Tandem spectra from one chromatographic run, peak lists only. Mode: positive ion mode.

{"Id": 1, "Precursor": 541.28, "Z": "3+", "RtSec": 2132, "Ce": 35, "ions": [[481.98, 2], [491.40, 13], [497.88, 4], [509.73, 8], [525.57, 4], [626.23, 2], [680.01, 5], [736.54, 100], [737.49, 2], [808.25, 2]]}

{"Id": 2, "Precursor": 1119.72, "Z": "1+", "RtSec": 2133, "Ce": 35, "ions": [[398.16, 19], [663.39, 100], [1083.40, 45]]}

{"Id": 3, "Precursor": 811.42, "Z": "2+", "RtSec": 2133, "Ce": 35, "ions": [[666.21, 11], [680.18, 39], [680.96, 16], [722.77, 13], [736.92, 100], [788.59, 21], [793.57, 7], [1066.47, 10], [1165.47, 15], [1222.50, 10]]}

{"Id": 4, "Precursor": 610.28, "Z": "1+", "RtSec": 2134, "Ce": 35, "ions": [[195.19, 15], [196.15, 8], [366.27, 11], [369.19, 8], [397.22, 45], [398.24, 88], [437.17, 12], [448.21, 49], [449.23, 100], [578.33, 31]]}

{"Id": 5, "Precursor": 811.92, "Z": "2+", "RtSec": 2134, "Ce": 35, "ions": [[666.80, 16], [680.20, 23], [680.97, 41], [723.52, 11], [736.66, 27], [737.47, 100], [788.76, 14], [794.10, 10], [1165.47, 9], [1166.50, 14]]}

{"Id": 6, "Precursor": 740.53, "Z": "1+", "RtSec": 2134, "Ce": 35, "ions": [[599.36, 100]]}

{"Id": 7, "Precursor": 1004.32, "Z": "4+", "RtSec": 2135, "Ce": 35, "ions": [[324.98, 66], [825.63, 51], [846.86, 38], [929.18, 42], [1242.38, 100]]}

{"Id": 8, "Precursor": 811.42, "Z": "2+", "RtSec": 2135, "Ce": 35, "ions": [[666.43, 14], [680.22, 49], [680.89, 12], [722.91, 16], [728.15, 8], [736.91, 100], [788.59, 19], [1164.45, 7], [1165.48, 13], [1222.56, 8]]}

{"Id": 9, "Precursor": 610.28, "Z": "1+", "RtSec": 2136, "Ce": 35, "ions": [[195.16, 13], [366.20, 13], [369.22, 8], [397.22, 53], [398.25, 100], [436.20, 8], [437.23, 14], [448.17, 61], [449.20, 98], [578.39, 35]]}

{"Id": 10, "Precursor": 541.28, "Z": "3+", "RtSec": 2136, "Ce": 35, "ions": [[456.13, 2], [481.97, 2], [491.32, 11], [497.77, 3], [509.70, 11], [525.70, 9], [679.77, 3], [680.38, 3], [736.51, 100], [737.43, 5]]}

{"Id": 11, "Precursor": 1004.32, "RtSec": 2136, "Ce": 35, "ions": [[406.78, 75], [645.36, 34], [756.55, 41], [777.71, 36], [823.15, 14], [853.38, 41], [946.22, 75], [958.48, 100], [978.79, 19]]}

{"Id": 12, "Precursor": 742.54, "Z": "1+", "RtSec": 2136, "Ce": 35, "ions": [[599.30, 1], [601.44, 100], [709.24, 1]]}

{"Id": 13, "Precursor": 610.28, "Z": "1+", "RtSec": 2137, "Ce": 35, "ions": [[195.12, 16], [366.17, 15], [368.14, 10], [397.23, 52], [398.18, 96], [436.26, 9], [437.16, 14], [448.17, 56], [449.18, 100], [578.21, 42]]}

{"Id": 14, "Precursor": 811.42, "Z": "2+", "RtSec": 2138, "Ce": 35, "ions": [[666.19, 11], [680.22, 44], [681.04, 16], [722.76, 12], [736.88, 100], [788.23, 14], [793.70, 8], [1164.57, 7], [1165.44, 14], [1222.56, 7]]}

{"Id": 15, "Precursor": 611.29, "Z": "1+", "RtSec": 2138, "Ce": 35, "ions": [[195.12, 18], [397.20, 35], [398.24, 70], [399.31, 93], [437.14, 16], [438.24, 14], [448.29, 24], [449.26, 81], [450.20, 100], [579.31, 39]]}

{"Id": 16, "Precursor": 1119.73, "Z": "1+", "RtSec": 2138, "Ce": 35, "ions": [[387.19, 100], [672.50, 52], [828.53, 95], [864.87, 82], [990.21, 39], [999.17, 60]]}

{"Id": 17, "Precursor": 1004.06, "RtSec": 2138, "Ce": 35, "ions": [[574.07, 100], [702.36, 15], [814.54, 48], [842.36, 60], [985.24, 35]]}

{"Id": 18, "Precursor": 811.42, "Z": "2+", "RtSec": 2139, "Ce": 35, "ions": [[666.61, 16], [680.21, 50], [681.01, 16], [722.79, 20], [736.76, 100], [737.46, 29], [788.48, 23], [793.65, 14], [1164.76, 13], [1165.59, 19]]}

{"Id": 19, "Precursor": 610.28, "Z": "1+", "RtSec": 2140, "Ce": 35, "ions": [[195.13, 16], [365.14, 10], [366.21, 13], [397.25, 58], [398.31, 91], [436.17, 9], [437.17, 9], [448.17, 67], [449.29, 100], [578.22, 32]]}

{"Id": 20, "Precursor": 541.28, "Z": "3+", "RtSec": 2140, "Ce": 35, "ions": [[491.36, 13], [497.69, 3], [498.38, 2], [509.61, 8], [525.73, 3], [582.88, 2], [626.37, 2], [679.96, 5], [736.54, 100], [737.39, 3]]}

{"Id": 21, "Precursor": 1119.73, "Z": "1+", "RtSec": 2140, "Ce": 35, "ions": [[377.21, 34], [469.71, 100], [504.63, 63], [687.02, 87], [848.35, 88], [864.62, 22], [929.26, 46], [1004.24, 65], [1005.18, 60], [1027.16, 92]]}

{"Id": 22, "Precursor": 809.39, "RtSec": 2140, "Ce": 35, "ions": [[379.33, 17], [549.19, 18], [680.47, 29], [697.27, 18], [698.34, 22], [766.46, 17], [773.40, 19], [780.35, 100], [781.32, 78], [791.36, 51]]}

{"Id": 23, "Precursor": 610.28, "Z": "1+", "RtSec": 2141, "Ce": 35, "ions": [[195.08, 16], [365.25, 10], [366.32, 11], [368.14, 9], [397.22, 51], [398.23, 100], [437.23, 11], [448.24, 61], [449.30, 96], [578.24, 35]]}

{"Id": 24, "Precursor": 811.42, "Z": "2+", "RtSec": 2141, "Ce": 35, "ions": [[666.22, 16], [679.80, 9], [680.48, 53], [723.13, 16], [736.74, 100], [737.46, 31], [788.44, 25], [793.69, 14], [1165.49, 22], [1222.51, 10]]}

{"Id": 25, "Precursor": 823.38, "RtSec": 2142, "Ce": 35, "ions": [[548.48, 14], [553.57, 100], [623.52, 6], [660.95, 3], [666.37, 4], [669.49, 5], [734.07, 5], [759.16, 5], [805.56, 3], [810.74, 12]]}

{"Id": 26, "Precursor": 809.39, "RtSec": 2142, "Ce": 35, "ions": [[396.31, 17], [436.22, 15], [679.17, 21], [680.40, 33], [681.43, 23], [749.60, 19], [764.40, 18], [780.33, 100], [781.39, 55], [791.44, 25]]}

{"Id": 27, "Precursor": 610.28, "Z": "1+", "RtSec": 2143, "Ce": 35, "ions": [[195.11, 12], [366.24, 12], [369.26, 10], [397.22, 40], [398.33, 100], [436.48, 9], [437.25, 7], [448.22, 44], [449.23, 96], [578.22, 29]]}

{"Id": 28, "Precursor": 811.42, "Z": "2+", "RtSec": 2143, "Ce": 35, "ions": [[666.29, 17], [680.23, 64], [681.01, 17], [722.78, 16], [736.73, 100], [737.39, 47], [788.29, 19], [789.05, 10], [1066.46, 10], [1165.44, 22]]}

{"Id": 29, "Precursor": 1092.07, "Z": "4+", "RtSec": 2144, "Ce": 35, "ions": [[307.15, 28], [706.47, 37], [934.89, 31], [985.49, 28], [1033.47, 63], [1056.41, 19], [1067.93, 100], [1253.13, 87], [1363.74, 45], [1411.14, 15]]}

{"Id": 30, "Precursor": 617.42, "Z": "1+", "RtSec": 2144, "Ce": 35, "ions": [[197.25, 4], [209.21, 3], [221.16, 15], [225.29, 4], [233.22, 4], [377.33, 3], [391.31, 4], [525.29, 100], [581.33, 7], [599.42, 28]]}

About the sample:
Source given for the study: Spinacia oleracea
Acquired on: LTQ-FT (Thermo Fisher Scientific)
Sample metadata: tissue: leaf; cultivar: Nihon; organism: Spinacia oleracea
Study: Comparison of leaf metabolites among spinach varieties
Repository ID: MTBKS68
